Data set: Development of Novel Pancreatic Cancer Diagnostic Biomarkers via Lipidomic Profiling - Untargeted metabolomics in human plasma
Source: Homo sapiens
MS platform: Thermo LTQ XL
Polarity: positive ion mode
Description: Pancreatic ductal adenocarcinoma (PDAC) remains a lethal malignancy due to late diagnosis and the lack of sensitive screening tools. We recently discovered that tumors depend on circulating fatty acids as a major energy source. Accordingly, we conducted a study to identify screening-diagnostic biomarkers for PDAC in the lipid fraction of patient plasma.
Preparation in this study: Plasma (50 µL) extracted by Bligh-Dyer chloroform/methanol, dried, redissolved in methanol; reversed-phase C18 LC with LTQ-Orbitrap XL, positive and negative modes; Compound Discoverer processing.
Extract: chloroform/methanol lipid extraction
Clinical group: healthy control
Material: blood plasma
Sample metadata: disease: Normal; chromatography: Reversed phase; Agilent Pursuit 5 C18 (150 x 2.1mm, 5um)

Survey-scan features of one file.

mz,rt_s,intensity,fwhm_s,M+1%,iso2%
205.085,888,3.9e5,218,-,-
90.976,888,3.5e5,7,-,-
135.101,888,3.4e5,18,-,-
90.976,896,3.1e5,3,-,-
301.140,899,3.9e6,307,-,-
279.158,899,2.0e6,483,-,-
413.264,899,4.8e5,166,-,-
158.963,899,4.5e5,117,-,-
100.998,901,3.6e5,151,-,-
157.082,907,8.4e5,140,-,-
157.061,907,3.6e5,21,-,-
135.101,907,3.0e5,5,-,-
122.125,908,3.9e5,17,-,-
90.976,910,3.7e5,7,-,-
135.101,917,2.5e5,5,-,-
122.125,924,2.5e5,4,-,-
157.067,927,3.1e5,14,-,-
122.125,931,2.5e5,10,-,-
280.161,933,2.2e5,5,-,-
157.061,934,3.0e5,5,-,-
369.350,948,5.6e5,52,-,-
157.067,952,3.0e5,24,-,-
280.161,952,2.5e5,19,-,-
671.571,964,3.2e5,53,-,-
122.125,970,3.0e5,34,-,-
158.963,976,2.7e5,41,-,-
157.067,981,3.2e5,18,-,-
413.264,1009,3.7e5,70,-,-
157.067,1011,3.4e5,48,-,-
466.532,1029,1.5e6,26,32,-
195.035,1038,3.9e5,13,-,-
135.101,1048,4.4e5,106,-,-
83.046,1052,3.2e6,13,-,-
90.976,1052,2.6e6,11,-,-
157.082,1052,1.1e6,34,-,-
362.925,1052,5.0e5,8,-,-
226.950,1053,3.5e6,11,-,-
158.963,1053,3.0e6,11,-,-
294.937,1053,7.2e5,10,-,-
152.946,1058,8.4e5,3,-,-
220.933,1058,7.2e5,2,-,-
161.065,1063,3.4e6,8,-,-
177.042,1063,1.4e6,9,-,-
129.039,1063,3.7e6,8,-,-
258.996,1063,1.0e6,4,-,-
274.974,1063,9.6e5,6,-,-
206.077,1063,9.4e5,9,-,-
189.096,1065,1.5e7,8,11,14
205.074,1065,1.4e7,10,-,-
145.016,1065,1.3e7,10,-,-
191.022,1065,2.5e6,10,-,-
195.035,1085,3.1e5,5,-,-
316.308,1108,7.6e5,38,-,-
121.121,1120,3.2e7,88,-,-
62.067,1120,4.3e5,5,-,-
149.116,1120,4.0e5,35,-,-
199.168,1124,4.5e5,91,-,-
62.068,1130,3.8e5,6,-,-
185.116,1130,3.7e5,73,-,-
62.067,1142,3.4e5,6,-,-
149.116,1155,3.2e5,3,-,-
121.121,1168,3.0e7,30,-,-
149.116,1181,3.6e5,4,-,-
185.116,1184,3.8e5,17,-,-
